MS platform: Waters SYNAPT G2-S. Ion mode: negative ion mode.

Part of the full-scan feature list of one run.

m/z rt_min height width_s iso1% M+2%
320.117 2.75 2.9e3 5 - -
385.113 2.75 2.8e3 5 - -
164.071 2.75 2.6e3 7 - -
162.023 2.75 2.0e3 5 - -
261.134 2.75 1.3e3 6 - -
377.174 2.75 6.9e2 8 - -
445.208 2.75 6.7e2 26 - -
593.151 2.75 6.2e2 15 - -
381.117 2.75 5.4e2 8 - -
375.133 2.75 3.4e2 13 - -
289.088 2.75 2.9e2 8 - -
341.125 2.78 2.3e3 5 - -
256.119 2.78 2.3e3 6 - -
111.081 2.78 2.1e3 4 - -
266.104 2.78 1.8e3 4 - -
429.213 2.78 1.4e3 7 - -
379.163 2.78 1.2e3 7 - -
215.129 2.78 1.1e3 5 - -
441.177 2.78 1.1e3 16 - -
447.224 2.78 8.7e2 7 44 -
103.003 2.78 8.3e2 12 - -
362.164 2.78 8.3e2 13 - -
421.172 2.78 4.7e2 11 - -
447.187 2.78 4.7e2 7 - -
535.148 2.78 4.3e2 9 - -
307.140 2.80 3.6e3 6 - -
378.159 2.80 2.5e3 7 - -
361.093 2.80 1.8e3 3 - -
364.134 2.80 1.5e3 6 - -
365.133 2.80 1.1e3 9 - -
449.111 2.80 9.9e2 8 - -
437.166 2.80 7.8e2 7 - -
156.045 2.82 5.1e3 4 - -
429.178 2.82 2.4e3 3 - -
253.036 2.82 2.4e3 10 - -
187.088 2.82 1.6e3 4 - -
225.076 2.82 1.0e3 6 - -
121.029 2.82 8.4e2 8 - -
357.156 2.82 7.9e2 4 - -
447.094 2.82 4.7e2 6 - -
